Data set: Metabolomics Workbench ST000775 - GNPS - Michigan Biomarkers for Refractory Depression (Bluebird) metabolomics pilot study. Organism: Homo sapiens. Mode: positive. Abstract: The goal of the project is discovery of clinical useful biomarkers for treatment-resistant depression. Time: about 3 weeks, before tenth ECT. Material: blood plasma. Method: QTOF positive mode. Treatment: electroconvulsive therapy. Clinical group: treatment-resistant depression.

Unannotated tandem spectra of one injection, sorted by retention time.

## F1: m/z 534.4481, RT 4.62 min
m/z, norm. int. [%]
195.0345, 100
196.0394, 61
534.4486, 49
435.3432, 47
116.9700, 34
397.0427, 33
100.1141, 33
439.1296, 26
452.3653, 15
197.0393, 13
452.3773, 12
197.0498, 10
445.1079, 9
517.3599, 6
397.0851, 6
117.9646, 3
439.1521, 3
376.2850, 3

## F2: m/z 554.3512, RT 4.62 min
m/z, norm. int. [%]
217.0176, 100
355.0766, 17
371.1025, 9
223.0607, 8
360.3319, 7
436.3138, 6
281.0541, 4
501.4448, 3
217.1021, 3
371.0903, 2

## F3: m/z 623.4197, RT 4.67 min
m/z, norm. int. [%]
606.3184, 100
195.0359, 48
623.4220, 24
371.0534, 6
400.1450, 3
116.9672, 2
567.2593, 2

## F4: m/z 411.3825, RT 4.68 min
m/z, norm. int. [%]
217.0186, 100
411.3875, 54
109.1018, 37
149.0218, 17
150.0282, 16
232.9818, 14
393.3683, 11
293.0061, 8
67.0584, 5
394.2300, 5
127.1149, 5
351.2497, 3
168.0383, 3
113.1328, 2

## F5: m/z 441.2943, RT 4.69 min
m/z, norm. int. [%]
364.1987, 100
383.3112, 70
216.9918, 49
59.0641, 38
172.9363, 38
152.9992, 32
424.2517, 20
380.9589, 9
261.0702, 8
229.0048, 7
195.0360, 7

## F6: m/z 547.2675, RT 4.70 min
m/z, norm. int. [%]
59.0625, 100
427.0060, 67
487.0382, 57
427.0278, 33
445.0275, 27

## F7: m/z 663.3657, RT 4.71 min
m/z, norm. int. [%]
663.3657, 100
184.0718, 61
605.3170, 23
495.2577, 17
185.0724, 11
551.2955, 7
551.3253, 7
185.0798, 6
605.2961, 5
59.0624, 4
186.0709, 4
186.0844, 4

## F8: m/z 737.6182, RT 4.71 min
m/z, norm. int. [%]
425.3122, 100
737.6126, 62
720.6001, 36
233.1748, 12
720.5652, 10
675.3317, 8
423.9436, 8
175.1353, 8
720.5470, 6
719.5435, 6
677.3790, 6
117.0916, 6
184.0672, 5
720.6853, 4
719.5150, 4
291.2145, 4
59.0521, 4
233.1886, 2

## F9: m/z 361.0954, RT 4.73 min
m/z, norm. int. [%]
361.0922, 100
305.0329, 57
223.0551, 46
279.1139, 41
240.9863, 39
249.0628, 37
259.0002, 25
228.9973, 19
195.0390, 18
147.0176, 15
241.0657, 15
164.0788, 12
241.0038, 10
91.0614, 9
159.0813, 8
127.0378, 4
116.9696, 3

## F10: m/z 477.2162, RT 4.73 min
m/z, norm. int. [%]
417.1588, 100
335.1756, 51
361.0948, 32
279.1136, 21
271.2025, 15
223.0505, 14
305.0334, 12
215.1417, 8
213.1644, 3
243.1731, 3
159.0804, 2
193.0422, 2
477.2178, 2
297.1229, 2
205.0414, 2

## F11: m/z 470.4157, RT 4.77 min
m/z, norm. int. [%]
270.2423, 100
470.4089, 14
288.2566, 12
226.2213, 6
227.1964, 6
270.2711, 5
227.2205, 5

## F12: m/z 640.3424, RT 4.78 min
m/z, norm. int. [%]
623.3146, 100
511.1906, 31
567.2532, 30
510.1877, 19
640.3422, 15
566.2502, 9
622.3142, 9
455.1280, 8
454.1254, 7
336.1807, 5
280.1181, 4
337.1838, 4
223.0519, 4
279.1148, 4
509.1815, 4
272.2082, 3
224.0547, 3
335.1775, 3
271.2039, 3
281.1199, 2
273.2124, 2

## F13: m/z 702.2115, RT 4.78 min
m/z, norm. int. [%]
702.2117, 100
644.2932, 71
355.0687, 60
643.2909, 59
371.1006, 59
445.1208, 42
429.0907, 39
341.0189, 32
281.0512, 21
667.1855, 21
266.9982, 12
223.0638, 12
297.0843, 12
519.1287, 6
359.0324, 6
207.0294, 5
667.1502, 4
184.0717, 4
149.0398, 4
185.0791, 3
147.0644, 3
429.1312, 3
651.1409, 3
644.3610, 3
503.1167, 2
685.2025, 2
643.3387, 2
221.0838, 2

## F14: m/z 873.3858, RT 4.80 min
m/z, norm. int. [%]
253.0889, 100
679.3639, 95
195.0348, 36
643.2918, 9
59.0622, 8
815.3214, 3

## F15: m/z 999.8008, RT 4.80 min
m/z, norm. int. [%]
999.8042, 100
715.5194, 93
982.7798, 14
982.7454, 7
175.1331, 7
233.1742, 5
291.2149, 5
982.8096, 4
407.3082, 2
117.0918, 2
349.2540, 2
721.4231, 2

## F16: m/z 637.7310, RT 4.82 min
m/z, norm. int. [%]
621.3066, 100
509.1832, 38
565.2460, 34
453.1222, 14
335.1769, 11
279.1148, 9
223.0524, 7
271.2059, 7
397.0603, 3
215.1434, 3
433.1530, 2

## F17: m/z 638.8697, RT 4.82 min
m/z, norm. int. [%]
622.3111, 100
621.3064, 99
509.1831, 79
565.2454, 56
510.1872, 34
566.2496, 32
453.1225, 29
335.1775, 22
279.1150, 19
223.0523, 18
271.2057, 14
454.1269, 9
397.0596, 7
336.1807, 7
215.1431, 6
433.1538, 4
272.2094, 4
280.1183, 4
241.0622, 3
297.1252, 3
619.3194, 3
224.0553, 3
243.1745, 3
241.1955, 3
159.0806, 2
205.0416, 2
213.1644, 2

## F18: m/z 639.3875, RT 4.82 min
m/z, norm. int. [%]
622.3092, 100
566.2477, 47
510.1858, 37
509.1821, 25
454.1248, 15
336.1805, 14
565.2467, 14
453.1215, 11
335.1769, 11
279.1144, 10
621.3091, 9
280.1178, 9
272.2091, 9
623.9454, 8
223.0520, 8
271.2054, 7
624.1397, 6
224.0553, 5
623.7313, 5
623.3605, 5
624.3261, 5
620.3214, 4
215.1433, 4
398.0640, 3
397.0590, 3
216.1464, 3
434.1561, 2
624.5250, 2

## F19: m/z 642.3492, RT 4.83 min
m/z, norm. int. [%]
625.3204, 100
642.3458, 13
513.1935, 12
512.1949, 10
569.2578, 9
510.1860, 7
622.3128, 7
568.2610, 6
624.3164, 5
509.1852, 5
454.1234, 4
456.1335, 4
453.1230, 4
511.1931, 3
457.1330, 3
223.0511, 3
280.1166, 2
279.1172, 2
272.2124, 2
224.0572, 2

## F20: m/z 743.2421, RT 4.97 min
m/z, norm. int. [%]
743.2392, 100
59.0623, 18
623.4305, 5
477.1796, 5
123.0941, 5
184.0795, 4
185.0721, 4
521.2380, 3
637.0493, 3
623.2538, 3
532.8730, 3
726.5242, 2
725.5556, 2
683.4911, 2
681.2322, 2
628.5164, 2
593.3125, 2
311.2819, 2
365.1303, 2
740.8588, 2
184.0743, 2
623.4567, 1
558.8511, 1
429.3625, 1
725.0538, 1
699.2596, 1
683.3888, 1
388.9305, 1

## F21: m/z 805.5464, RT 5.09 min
m/z, norm. int. [%]
805.5406, 100
788.5140, 56
770.4992, 28
552.3431, 14
334.1794, 13
570.3558, 12
219.1754, 11
770.5500, 10
352.1906, 10
643.2795, 10
714.4573, 6
184.0743, 5
770.5276, 5
588.9227, 4
620.4135, 4
787.5908, 3
429.3836, 3
732.4566, 3
622.4901, 3
643.3276, 3
611.4492, 3
745.4842, 2
732.4761, 2
681.2753, 2
745.5304, 2
573.9382, 2
705.4420, 1
698.5067, 1

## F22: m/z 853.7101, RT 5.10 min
m/z, norm. int. [%]
541.3945, 100
853.7057, 69
836.6861, 30
175.1344, 10
233.1750, 6
117.0918, 5
291.2145, 4
349.2583, 4
539.6275, 3

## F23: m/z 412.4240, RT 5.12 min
m/z, norm. int. [%]
59.0621, 100
217.0178, 89
412.4262, 72
232.9843, 67
218.0195, 66
352.0372, 58
293.0082, 48
250.9989, 32
100.1116, 30
148.8903, 26
395.3789, 19
83.0868, 11
151.0311, 10
115.0775, 8
395.3177, 6
146.8800, 4
190.9557, 2

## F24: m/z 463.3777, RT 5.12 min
m/z, norm. int. [%]
445.3600, 100
445.3914, 54
417.3682, 52
177.0936, 49
403.3427, 44
195.0405, 43
139.0749, 39
430.0757, 34
446.1255, 23
427.3485, 23
239.0042, 17
446.1040, 15
427.3616, 15
179.0621, 10
179.0754, 10
417.3850, 7
59.0619, 6

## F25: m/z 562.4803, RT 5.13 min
m/z, norm. int. [%]
100.1127, 100
482.3987, 33
364.2583, 19
544.4469, 12

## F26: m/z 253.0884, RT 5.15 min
m/z, norm. int. [%]
195.0363, 100
116.9684, 67
59.0630, 41
253.0905, 11
134.9785, 5
88.9374, 3
114.9526, 3

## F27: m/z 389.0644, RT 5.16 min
m/z, norm. int. [%]
195.0361, 100
116.9680, 28
371.0540, 20
389.0690, 8
134.9789, 3
152.9880, 2

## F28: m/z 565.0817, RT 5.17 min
m/z, norm. int. [%]
371.0528, 100
195.0364, 25
329.0050, 13
310.9955, 4
268.9531, 3
116.9684, 3

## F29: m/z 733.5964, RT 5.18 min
m/z, norm. int. [%]
675.5418, 100
184.0735, 33
733.5923, 13

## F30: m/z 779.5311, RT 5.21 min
m/z, norm. int. [%]
779.5262, 100
697.5253, 94
638.4412, 19
638.4640, 15
184.0726, 13
514.4565, 12
719.2810, 7
507.2876, 2
616.3918, 2

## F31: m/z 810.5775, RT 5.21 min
m/z, norm. int. [%]
752.5199, 100
616.1628, 17
750.4732, 14
184.0732, 14
774.5166, 3
750.5177, 3
752.5809, 3

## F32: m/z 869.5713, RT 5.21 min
m/z, norm. int. [%]
675.5411, 100
184.0736, 19
869.5652, 17

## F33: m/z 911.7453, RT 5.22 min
m/z, norm. int. [%]
599.4386, 100
911.7534, 78
894.7270, 22
349.2585, 6
175.1339, 6
233.1726, 5
894.6877, 4
407.3048, 4
697.5282, 4
117.0918, 4
675.5402, 3
291.2175, 3

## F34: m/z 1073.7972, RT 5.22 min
m/z, norm. int. [%]
697.5230, 100
698.5113, 56
1042.7736, 53
638.4363, 42
1073.8087, 40
582.2449, 31
583.2574, 22
879.4786, 22
697.4930, 21
676.5402, 14
713.4926, 10
698.5574, 8
1013.6052, 6

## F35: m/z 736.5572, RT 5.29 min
m/z, norm. int. [%]
678.5064, 100
736.5592, 18
184.0732, 16

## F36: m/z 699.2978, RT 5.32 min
m/z, norm. int. [%]
675.5269, 100
697.5077, 85
516.4639, 73
697.5360, 61
640.4500, 58
679.5036, 48
678.5162, 36
638.4338, 35
184.0718, 33
540.4727, 32
195.0328, 28
184.0787, 25
640.4734, 23
515.4397, 10

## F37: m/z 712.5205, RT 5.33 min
m/z, norm. int. [%]
701.5566, 100
712.5301, 63
184.0724, 50
664.4678, 44
540.4736, 31
702.5616, 8
700.4692, 2
699.3196, 2

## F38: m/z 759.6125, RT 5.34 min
m/z, norm. int. [%]
701.5574, 100
184.0734, 31
759.6082, 15

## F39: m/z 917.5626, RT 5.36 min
m/z, norm. int. [%]
723.5391, 100
664.4678, 14
917.5703, 13
540.4765, 6

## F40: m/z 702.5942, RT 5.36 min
m/z, norm. int. [%]
184.0737, 100
185.0766, 28
684.5526, 6
124.9995, 4
700.3134, 3

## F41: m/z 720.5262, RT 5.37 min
m/z, norm. int. [%]
720.5348, 100
621.3525, 14
184.0742, 11
518.4915, 9
500.4791, 8
691.0008, 6
100.1123, 4
185.0766, 2
680.4189, 2
500.5108, 1
280.2647, 1
262.2556, 1
650.4355, 1
558.4937, 1
718.2288, 1
461.7793, 1
695.4514, 1
370.2594, 1
680.4692, 1
703.4796, 1
680.4457, 1
83.0867, 1
286.9414, 1
636.4091, 1
605.5954, 1

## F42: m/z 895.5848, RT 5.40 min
m/z, norm. int. [%]
701.5574, 100
895.5895, 20
184.0733, 20

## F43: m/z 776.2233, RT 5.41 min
m/z, norm. int. [%]
776.2328, 100
355.0688, 43
371.1011, 41
429.0900, 21
445.1208, 19
341.0147, 17
281.0509, 15
741.1953, 15
503.1072, 14
593.4503, 12
717.4510, 9
267.0010, 6
519.1390, 6
297.0841, 6
223.0607, 6
184.0715, 5
571.4633, 4
717.4238, 4
723.5422, 3
415.0318, 3
207.0339, 2
389.1122, 2
701.5508, 2
146.9823, 2
716.4565, 1
221.0870, 1
149.0469, 1
724.5485, 1

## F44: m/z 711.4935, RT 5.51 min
m/z, norm. int. [%]
652.4648, 100
528.4728, 70
146.9814, 2
488.4823, 2

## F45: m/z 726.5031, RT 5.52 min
m/z, norm. int. [%]
726.4993, 100
667.4249, 15
543.4396, 10
521.4590, 4
146.9815, 2
184.0755, 1
709.5186, 1
667.5074, 1
537.4813, 1

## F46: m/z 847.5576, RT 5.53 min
m/z, norm. int. [%]
787.5219, 100
847.5578, 78
401.1881, 15
830.5423, 11
770.5143, 9
552.3367, 9
785.4398, 6
219.1729, 6
184.0714, 5
770.4888, 4
789.5099, 4
195.0356, 3
830.5133, 3
789.6209, 3
711.5489, 3
552.3701, 2
728.4398, 2
430.3748, 2
334.1799, 2

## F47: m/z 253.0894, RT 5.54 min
m/z, norm. int. [%]
195.0357, 100
116.9681, 72
59.0627, 40
253.0876, 10
134.9790, 7
88.9373, 3
114.9520, 2
152.9890, 2

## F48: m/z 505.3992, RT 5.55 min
m/z, norm. int. [%]
59.0628, 100
195.0308, 6
403.3639, 4
311.2370, 4
470.3875, 3
164.0844, 3
503.7745, 2
470.4227, 2
195.0536, 2

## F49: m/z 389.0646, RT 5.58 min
m/z, norm. int. [%]
195.0366, 100
116.9684, 30
371.0520, 17
389.0678, 5
134.9786, 4
152.9897, 2

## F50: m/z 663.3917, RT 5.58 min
m/z, norm. int. [%]
217.0175, 100
663.3833, 50
469.3618, 50
607.3824, 9
522.4567, 8
469.3226, 6
551.3336, 5
495.2661, 4

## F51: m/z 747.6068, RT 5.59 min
m/z, norm. int. [%]
689.5546, 100
184.0729, 56
729.5890, 3
741.5352, 2
